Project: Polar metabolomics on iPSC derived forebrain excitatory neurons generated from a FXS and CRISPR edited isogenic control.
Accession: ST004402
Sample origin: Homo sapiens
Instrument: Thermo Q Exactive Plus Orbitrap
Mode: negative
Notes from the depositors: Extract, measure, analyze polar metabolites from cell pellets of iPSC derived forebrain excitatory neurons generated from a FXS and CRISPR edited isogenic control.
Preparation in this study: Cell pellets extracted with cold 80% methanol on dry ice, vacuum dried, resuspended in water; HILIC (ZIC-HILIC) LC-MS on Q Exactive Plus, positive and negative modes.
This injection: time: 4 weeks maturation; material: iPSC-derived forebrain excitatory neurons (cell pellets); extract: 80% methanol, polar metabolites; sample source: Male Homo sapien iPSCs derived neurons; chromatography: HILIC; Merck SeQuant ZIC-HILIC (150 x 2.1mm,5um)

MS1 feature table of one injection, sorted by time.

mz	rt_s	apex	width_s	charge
214.109	389	5.4e4	16	-
215.068	389	5.0e4	12	-
119.035	389	4.9e4	22	-
241.121	389	4.7e4	4	-
199.081	389	4.7e4	10	-
231.100	389	4.7e4	16	-
126.030	389	4.4e4	10	-
176.093	389	4.2e4	13	-
188.082	389	4.1e4	6	-
206.068	389	3.9e4	6	-
216.052	389	3.9e4	25	-
124.014	389	3.8e4	7	-
245.116	389	3.5e4	4	-
110.071	389	3.5e4	12	-
163.050	389	3.5e4	6	-
190.081	389	3.5e4	15	-
221.067	389	3.2e4	4	-
268.925	390	4.5e4	30	-
80.010	391	3.7e4	16	-
162.959	393	1.9e5	45	-
206.046	393	8.6e4	52	-
237.871	393	3.6e4	38	-
214.054	393	3.5e4	9	-
203.013	393	3.4e4	6	-
235.121	394	2.0e5	92	-
187.097	394	1.5e5	22	-
188.939	394	4.8e4	41	-
259.130	394	3.1e4	16	-
117.020	396	1.2e5	6	-
201.049	396	7.2e4	16	-
152.995	396	6.7e4	14	-
156.063	396	5.7e4	12	-
262.029	396	4.7e4	10	-
174.061	396	4.0e4	12	-
116.076	396	3.2e4	9	-
199.098	396	3.2e4	9	-
186.067	397	4.0e4	22	-
103.039	397	3.6e4	9	-
254.047	397	3.1e4	14	-
104.034	399	4.0e4	20	-
141.030	399	3.4e4	9	-
165.018	400	1.0e5	59	-
222.078	400	5.7e4	19	-
117.068	400	5.6e4	13	-
149.082	400	3.9e4	17	-
217.084	400	3.6e4	14	-
253.117	402	1.2e5	6	-
116.074	402	8.9e4	13	-
132.867	402	4.2e4	23	-
117.020	404	1.3e5	6	-
130.050	404	5.1e4	56	-
171.113	404	4.3e4	12	-
84.019	404	4.2e4	12	-
252.032	404	3.9e4	13	-
214.109	404	3.7e4	16	-
106.044	404	3.6e4	7	-
164.065	404	3.6e4	10	-
141.020	404	3.6e4	7	-
192.066	406	4.3e4	24	-
181.051	406	3.9e4	13	-
188.082	406	3.5e4	7	-
106.048	406	3.2e4	9	-
154.048	407	8.0e4	17	-
203.013	407	5.1e4	22	-
306.120	407	4.1e4	19	-
119.975	407	3.7e4	10	-
236.125	407	3.4e4	36	-
325.985	407	3.4e4	17	-
192.087	409	6.2e4	20	-
151.075	409	3.5e4	13	-
96.976	410	9.5e4	104	-
260.013	410	8.9e4	16	-
221.154	410	8.1e4	76	-
199.033	410	8.0e4	16	-
211.097	410	6.2e4	105	-
212.039	410	5.5e4	22	-
220.101	410	4.4e4	44	-
272.078	410	4.3e4	13	-
140.985	410	3.9e4	26	-
269.099	410	3.7e4	16	-
238.031	410	3.5e4	7	-
103.039	410	3.2e4	6	-
357.066	410	3.2e4	11	-
291.094	410	3.7e4	14	-
146.965	412	2.2e5	37	-
132.029	412	1.5e5	14	-
172.046	412	9.2e4	23	-
180.033	412	8.5e4	13	-
215.068	412	4.8e4	13	-
288.022	412	4.5e4	16	-
123.901	412	4.5e4	30	-
325.144	412	3.9e4	20	-
166.017	412	3.7e4	7	-
228.016	412	3.4e4	23	-
285.039	412	3.1e4	13	-
152.001	413	1.9e5	48	-
95.979	413	1.6e5	105	-
105.018	413	9.2e4	16	-
139.006	413	7.5e4	36	-
200.023	413	5.9e4	14	-
188.023	413	5.3e4	16	-
77.968	413	4.8e4	61	-
151.039	413	4.8e4	100	-
124.006	413	3.6e4	16	-
78.966	413	3.5e4	30	-
223.039	413	3.1e4	12	-
317.112	414	5.4e4	11	-
187.081	414	3.9e4	6	-
185.154	414	3.5e4	22	-
192.077	414	3.3e4	7	-
325.070	414	3.2e4	17	-
309.092	414	3.2e4	16	-
123.066	414	3.1e4	9	-
165.091	416	8.2e4	100	-
115.052	416	7.2e4	16	-
138.022	416	5.9e4	14	-
339.094	416	5.0e4	10	-
189.089	416	4.5e4	7	-
135.038	416	4.3e4	32	-
265.148	416	4.3e4	69	-
114.067	416	3.9e4	9	-
207.138	416	3.4e4	6	-
238.085	416	3.2e4	3	-
114.044	416	3.2e4	10	-
341.109	416	3.1e4	42	-
280.095	416	3.1e4	26	-
265.044	416	8.9e4	10	-
383.123	416	7.9e4	10	1
354.032	416	4.4e4	12	1
103.998	417	6.4e4	114	-
163.039	417	5.2e4	22	-
174.954	417	3.9e4	7	-
144.044	417	3.2e4	6	-
391.155	418	5.0e4	13	1
242.041	419	1.3e5	16	1
308.013	419	6.8e4	17	-
405.105	419	4.5e4	10	1
294.135	419	3.2e4	24	-
98.035	420	7.4e4	22	-
198.088	420	6.1e4	13	-
182.056	420	5.5e4	6	-
133.991	420	4.9e4	6	-
170.081	420	4.4e4	43	-
258.099	420	4.4e4	20	-
217.084	420	4.0e4	22	-
96.044	420	3.9e4	12	-
154.098	420	3.8e4	13	-
149.082	420	3.8e4	14	-
117.020	422	1.9e5	6	-
114.019	422	1.6e5	24	-
301.077	422	9.8e4	13	1
170.046	422	9.2e4	30	-
140.046	422	8.9e4	68	-
218.068	422	8.9e4	17	-
118.003	422	8.2e4	48	-
79.029	422	7.9e4	13	-
115.014	422	7.8e4	7	-
188.093	422	7.2e4	57	-
123.030	422	6.3e4	13	-
119.035	422	6.0e4	17	-
84.019	422	6.0e4	7	-
146.046	422	5.8e4	7	-
144.019	422	5.7e4	13	-
163.112	422	5.6e4	149	-
108.032	422	5.4e4	35	-
168.041	422	5.4e4	10	-
97.003	422	5.0e4	7	-
160.070	422	4.8e4	43	-
156.066	422	4.8e4	30	-
164.065	422	4.7e4	13	-
106.036	422	4.7e4	16	-
197.057	422	4.4e4	30	-
134.054	422	4.4e4	11	-
141.030	422	4.1e4	38	-
188.082	422	4.0e4	6	-
95.060	422	4.0e4	43	-
273.111	422	4.0e4	4	-
205.092	422	3.9e4	14	-
257.079	422	3.8e4	4	-
137.054	422	3.8e4	11	-
186.041	422	3.8e4	20	-
93.045	422	3.7e4	20	-
221.104	422	3.7e4	27	-
242.068	422	3.6e4	4	-
208.062	422	3.5e4	10	-
285.111	422	3.4e4	4	-
214.109	422	3.3e4	7	-
221.067	422	3.3e4	6	-
419.155	422	3.3e4	12	-
225.078	422	3.2e4	4	-
253.086	423	9.6e4	17	1
238.081	425	1.0e5	14	-
79.956	425	3.7e4	16	-
172.992	426	8.7e4	19	-
174.954	426	4.3e4	17	-
260.063	426	3.6e4	12	-
78.966	426	3.3e4	19	-
238.870	426	3.2e4	25	-
117.020	427	1.1e5	10	-
187.081	427	4.5e4	30	-
